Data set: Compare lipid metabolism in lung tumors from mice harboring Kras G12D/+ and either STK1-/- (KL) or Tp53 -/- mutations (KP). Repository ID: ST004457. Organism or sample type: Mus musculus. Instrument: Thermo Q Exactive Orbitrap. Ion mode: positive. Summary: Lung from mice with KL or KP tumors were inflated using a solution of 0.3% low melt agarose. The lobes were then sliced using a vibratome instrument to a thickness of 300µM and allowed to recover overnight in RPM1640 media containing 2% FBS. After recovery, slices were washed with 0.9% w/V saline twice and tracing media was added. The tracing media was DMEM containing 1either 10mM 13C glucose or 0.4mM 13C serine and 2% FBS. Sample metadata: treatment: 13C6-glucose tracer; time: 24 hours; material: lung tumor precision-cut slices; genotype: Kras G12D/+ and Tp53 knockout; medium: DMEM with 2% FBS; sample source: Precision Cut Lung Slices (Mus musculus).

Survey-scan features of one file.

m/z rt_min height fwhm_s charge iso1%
665.490 13.74 7.7e5 5 - -
649.516 13.75 4.8e6 5 1 50
956.864 13.75 4.8e6 31 - -
866.664 13.75 4.1e6 8 - -
984.895 13.75 3.2e6 35 - -
668.561 13.75 2.1e6 6 1 44
590.587 13.75 2.0e6 6 1 36
609.524 13.75 1.7e6 7 1 51
905.757 13.75 8.5e5 25 - -
909.773 13.75 3.8e6 24 - -
608.597 13.75 2.0e6 6 1 49
915.727 13.75 1.0e6 12 - -
864.838 13.75 9.9e5 26 - -
654.597 13.75 9.2e5 5 - -
670.548 13.75 7.8e5 5 - -
864.708 13.76 1.9e6 10 1 58
962.757 13.76 9.2e5 6 1 67
778.691 13.76 8.1e5 12 1 57
850.632 13.77 6.3e6 7 1 69
732.590 13.77 1.3e6 8 1 45
740.522 13.77 1.2e6 9 1 69
871.715 13.77 1.2e6 11 - -
936.876 13.77 8.5e5 23 - -
908.769 13.78 5.7e6 24 - -
867.667 13.78 2.5e6 8 - -
958.871 13.78 1.7e6 21 - -
910.778 13.78 1.4e6 18 1 30
660.558 13.78 1.4e6 6 1 59
876.683 13.78 1.1e6 12 1 58
849.683 13.78 1.0e6 15 - -
844.734 13.79 1.6e6 6 1 54
987.907 13.79 1.1e6 20 1 51
857.748 13.79 9.2e5 26 - -
808.739 13.79 8.4e5 8 - -
989.810 13.79 8.3e5 9 1 76
594.545 13.80 7.3e6 6 1 41
874.653 13.80 4.0e6 29 1 55
826.633 13.80 3.4e6 8 1 60
855.742 13.80 3.2e6 27 - -
959.874 13.80 3.1e6 30 1 67
879.762 13.80 2.0e6 13 - -
809.625 13.80 1.3e6 13 - -
1028.790 13.80 1.1e6 6 1 66
899.701 13.80 7.8e5 10 - -
895.687 13.81 3.2e6 7 - -
914.723 13.81 1.1e6 10 - -
928.822 13.81 8.3e5 7 - -
976.766 13.81 6.7e5 5 - -
772.666 13.81 2.0e6 10 1 48
988.806 13.81 1.5e6 8 - -
982.785 13.81 7.1e5 15 - -
672.629 13.82 6.0e6 8 1 55
741.679 13.82 4.9e6 9 1 25
967.715 13.82 1.6e6 15 - -
772.273 13.83 2.6e6 5 1 76
808.621 13.83 2.4e6 12 - -
985.899 13.83 2.1e6 34 - -
655.621 13.83 2.1e6 7 - -
950.796 13.83 1.2e6 17 - -
670.537 13.83 1.1e6 5 - -
712.587 13.83 8.4e5 5 - -
694.610 13.83 6.9e5 5 - -
667.527 13.84 4.2e6 6 1 48
878.758 13.84 2.8e6 14 - -
648.555 13.84 2.5e6 5 1 40
888.836 13.84 9.4e5 21 - -
775.639 13.84 8.6e5 7 - -
896.637 13.84 7.9e5 8 - -
775.676 13.84 6.7e5 13 - -
738.603 13.84 6.7e5 12 - -
789.620 13.84 6.6e5 15 - -
896.695 13.85 1.8e6 4 - -
951.740 13.86 6.8e6 12 1 73
871.690 13.86 4.0e6 8 - -
654.618 13.86 4.0e6 8 - -
957.866 13.86 3.3e6 29 - -
585.524 13.86 2.9e6 6 1 47
950.819 13.86 2.2e6 20 1 94
932.863 13.86 1.4e6 22 1 66
1012.926 13.86 1.0e6 15 - -
877.783 13.86 8.8e5 12 - -
837.548 13.86 7.2e5 42 - -
656.624 13.86 7.1e5 6 - -
893.699 13.87 6.3e6 15 - -
625.516 13.87 4.5e6 5 1 39
670.576 13.87 2.6e6 5 - -
998.808 13.87 2.3e6 17 1 32
621.545 13.87 1.4e6 6 1 49
630.555 13.87 1.1e6 6 - -
851.711 13.87 8.0e5 9 - -
653.550 13.87 6.6e5 16 - -
758.605 13.88 3.2e6 8 1 45
806.716 13.88 1.2e6 5 1 59
643.527 13.88 2.6e6 6 1 40
929.757 13.88 2.1e6 11 1 68
565.518 13.88 1.4e6 5 1 45
774.636 13.88 1.4e6 9 - -
646.536 13.88 1.3e6 5 1 35
935.872 13.88 1.3e6 19 - -
600.556 13.88 9.8e5 6 1 44
937.881 13.88 8.2e5 22 - -
945.731 13.88 7.7e5 11 - -
626.572 13.88 6.7e5 18 - -
605.541 13.89 2.9e6 7 - -
914.792 13.89 2.8e6 14 1 78
568.528 13.89 1.5e6 5 - -
895.705 13.89 1.2e6 11 - -
671.580 13.89 1.1e6 5 - -
810.638 13.89 1.1e6 4 - -
624.555 13.89 9.7e5 7 - -
1734.468 13.89 9.2e5 12 - -
943.697 13.89 6.8e5 8 - -
856.745 13.90 2.1e6 29 - -
968.719 13.90 1.3e6 12 - -
858.792 13.90 1.0e6 6 - -
945.706 13.90 8.1e5 6 - -
887.789 13.90 7.1e5 12 - -
902.780 13.91 3.3e6 14 1 70
631.621 13.91 8.5e5 11 - -
842.720 13.92 4.8e6 7 1 45
894.703 13.92 4.2e6 16 - -
599.503 13.92 2.3e6 18 - -
884.769 13.92 1.7e6 37 - -
942.694 13.92 1.4e6 7 - -
616.602 13.93 7.5e6 11 1 43
579.535 13.93 4.5e6 7 - -
561.524 13.93 3.6e6 6 1 38
836.760 13.93 3.2e6 13 1 21
670.611 13.93 1.7e6 6 1 48
652.641 13.93 1.5e6 5 1 48
1732.463 13.93 1.1e6 12 1 146
830.662 13.93 1.0e6 12 - -
801.656 13.93 7.4e5 9 - -
776.652 13.94 3.3e6 8 1 47
580.538 13.95 1.9e6 6 - -
800.655 13.95 1.4e6 9 - -
886.787 13.95 1.3e6 7 - -
852.683 13.95 1.3e6 14 1 52
600.506 13.95 9.7e5 17 - -
876.782 13.96 5.0e6 14 - -
688.587 13.96 3.7e6 6 1 44
691.597 13.96 1.7e6 7 1 44
876.644 13.96 9.9e5 6 - -
852.741 13.96 8.2e5 7 1 58
817.762 13.97 9.5e5 4 - -
846.808 13.97 7.8e5 14 - -
834.679 13.98 6.8e6 6 1 51
832.760 13.98 5.8e6 12 - -
728.634 13.98 2.8e6 12 - -
844.712 13.98 2.5e6 5 1 42
890.722 13.98 1.9e6 15 1 66
808.733 13.98 1.8e6 5 1 44
1727.508 13.98 1.4e6 8 1 121
692.655 13.98 1.3e6 6 1 54
636.647 13.98 1.2e6 5 1 47
916.795 13.98 1.1e6 12 - -
714.603 13.98 1.1e6 9 1 49
654.658 13.98 1.0e6 5 - -
848.819 13.98 7.5e5 6 - -
944.754 13.98 7.0e5 12 - -
804.721 13.99 7.5e6 5 1 38
632.634 13.99 7.0e6 5 1 50
826.741 13.99 6.2e6 10 - -
834.771 13.99 4.3e6 4 - -
836.778 13.99 4.0e6 5 - -
971.788 13.99 2.5e6 13 - -
921.705 13.99 2.1e6 7 1 70
840.788 13.99 1.6e6 9 - -
684.650 13.99 1.4e6 6 - -
842.797 13.99 1.1e6 5 - -
632.560 13.99 1.0e6 7 - -
615.580 13.99 8.5e5 7 - -
856.674 13.99 7.4e5 5 - -
650.646 14.00 4.5e6 5 1 50
918.693 14.00 3.7e6 7 1 66
838.783 14.00 3.1e6 7 - -
814.752 14.00 1.6e6 6 - -
799.703 14.00 1.4e6 6 - -
939.858 14.00 1.1e6 14 - -
844.801 14.00 9.1e5 11 - -
944.826 14.00 7.0e5 12 - -
1638.437 14.00 6.8e5 5 - -
992.755 14.00 6.7e5 6 - -
802.669 14.01 2.4e6 9 - -
642.618 14.01 1.4e6 6 1 37
636.558 14.01 1.1e6 6 - -
968.753 14.01 7.9e5 7 1 63
773.653 14.02 5.1e6 7 1 39
629.550 14.02 4.1e6 7 1 43
729.637 14.02 1.7e6 18 - -
660.629 14.02 1.5e6 7 1 64
667.598 14.02 1.5e6 6 1 52
826.721 14.03 1.5e6 6 - -
681.618 14.04 6.2e6 6 1 49
838.712 14.04 3.1e6 6 1 59
803.673 14.04 1.1e6 10 - -
614.576 14.04 8.3e5 6 - -
897.706 14.05 1.5e6 9 1 57
845.802 14.06 1.3e6 9 - -
622.577 14.06 9.1e5 5 - -
